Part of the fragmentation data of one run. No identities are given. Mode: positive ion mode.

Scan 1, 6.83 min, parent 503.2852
strong (>30%): 102.065 124.076 133.080 144.069 146.091 152.052 155.092 174.069 177.103 196.076

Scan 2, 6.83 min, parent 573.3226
strong (>30%): 102.064 124.076 133.081 146.088 177.105
medium (5-30%): 144.071 155.092 166.082 168.099 221.130

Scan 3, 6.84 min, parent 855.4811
strong (>30%): 102.064 124.076 133.080 146.089 155.094 166.086 177.105 210.107 221.130
medium (5-30%): 188.097

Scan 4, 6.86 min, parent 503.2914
strong (>30%): 102.066 124.077 131.059 133.083 137.057 139.048 146.089 174.067 177.106 190.116

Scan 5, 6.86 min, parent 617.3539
strong (>30%): 102.066 124.078 133.082 146.090 177.107
medium (5-30%): 144.073 155.094 166.084 210.108 221.132

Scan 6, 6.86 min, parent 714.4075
strong (>30%): 124.078 133.083 144.073 146.090 166.086 177.107
medium (5-30%): 102.065 188.097 210.108 221.131

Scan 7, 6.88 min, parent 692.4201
strong (>30%): 102.069 124.081 133.087 144.077 146.095 166.091 177.113 188.104
medium (5-30%): 168.108 221.141

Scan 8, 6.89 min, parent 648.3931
strong (>30%): 102.069 124.082 133.087 144.078 146.095 177.113
medium (5-30%): 166.091 168.107 188.103 221.139

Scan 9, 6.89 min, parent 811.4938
strong (>30%): 102.069 124.081 133.087 144.078 146.095 177.114 188.105
medium (5-30%): 117.092 166.092 221.117

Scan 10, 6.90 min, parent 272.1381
strong (>30%): 115.060 135.050 143.055 171.051 201.063
medium (5-30%): 144.058 159.050 173.067 202.064 272.140

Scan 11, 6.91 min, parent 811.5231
strong (>30%): 102.073 124.086 133.093 144.082 146.100 177.120 188.111
medium (5-30%): 155.105 166.096 221.145

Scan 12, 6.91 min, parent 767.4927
strong (>30%): 102.073 124.086 133.092 144.082 146.100 155.107 166.097 177.120 188.110
medium (5-30%): 131.073

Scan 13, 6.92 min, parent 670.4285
strong (>30%): 102.073 124.086 133.092 144.083 146.099 166.096 177.119
medium (5-30%): 155.105 168.112 221.148

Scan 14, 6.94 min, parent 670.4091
strong (>30%): 102.069 124.081 133.088 144.078 146.096 166.091 177.115
medium (5-30%): 180.104 221.141 232.134

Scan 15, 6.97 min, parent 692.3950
strong (>30%): 102.065 133.083 146.090 177.107
medium (5-30%): 124.077 144.073 155.095 166.084 188.095 221.132

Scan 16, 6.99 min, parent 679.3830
strong (>30%): 102.064 124.077 133.081 144.072 166.084 177.106
medium (5-30%): 146.089 188.096 210.108 221.129

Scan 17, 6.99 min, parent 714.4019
strong (>30%): 124.076 133.081 144.072 146.088 177.106
medium (5-30%): 102.064 166.083 188.094 210.110 221.130

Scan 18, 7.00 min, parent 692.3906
strong (>30%): 102.064 124.075 133.081 144.072 146.089 166.084 177.106 188.095
medium (5-30%): 210.107 232.120

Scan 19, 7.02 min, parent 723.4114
strong (>30%): 102.065 133.082 146.089 166.084 177.106
medium (5-30%): 124.078 144.071 168.100 188.095 232.124

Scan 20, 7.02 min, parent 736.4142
strong (>30%): 102.065 124.077 133.082 144.072 146.087 166.084 177.105
medium (5-30%): 155.093 221.132 232.121

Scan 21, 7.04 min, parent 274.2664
strong (>30%): 256.256 274.267
medium (5-30%): 102.089 106.084 115.054 143.045 171.039 201.048 202.053 230.239

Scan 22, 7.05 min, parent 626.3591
strong (>30%): 102.065 124.078 133.083 146.090 177.108
medium (5-30%): 144.073 155.095 166.086 168.103 188.099

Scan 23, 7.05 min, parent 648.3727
strong (>30%): 102.066 124.078 133.083 144.074 146.091 155.095 166.085 177.107
medium (5-30%): 188.097 221.132

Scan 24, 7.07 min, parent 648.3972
strong (>30%): 102.070 124.083 133.088 146.096 177.114
medium (5-30%): 144.078 155.100 166.092 168.109 221.141

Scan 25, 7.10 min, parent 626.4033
strong (>30%): 102.073 124.087 133.092 146.101 177.120
medium (5-30%): 144.085 155.107 166.097 168.113 221.148

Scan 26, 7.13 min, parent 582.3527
strong (>30%): 102.068 124.081 133.087 146.094 177.112 297.122
medium (5-30%): 144.077 155.101 166.090 299.137

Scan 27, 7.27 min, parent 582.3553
strong (>30%): 102.069 124.082 133.087 146.095 177.113
medium (5-30%): 144.079 155.100 166.089 221.138 297.122

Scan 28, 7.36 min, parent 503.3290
strong (>30%): 102.073 133.092 177.119
medium (5-30%): 117.097 144.084 146.102 155.112 168.115 174.078 221.148

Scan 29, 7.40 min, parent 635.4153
strong (>30%): 102.073 124.087 133.093 146.101 177.121
medium (5-30%): 144.083 155.106 166.099 168.116 221.149

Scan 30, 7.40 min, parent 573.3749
strong (>30%): 102.073 124.087 133.093 146.101 177.121
medium (5-30%): 117.098 144.083 155.107 190.131 221.149

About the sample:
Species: Homo sapiens
Acquired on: maXis
Study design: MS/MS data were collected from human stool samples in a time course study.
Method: maXis instrument, MS/MS
Material: stool
Study: Human Stool Study from Human Stool
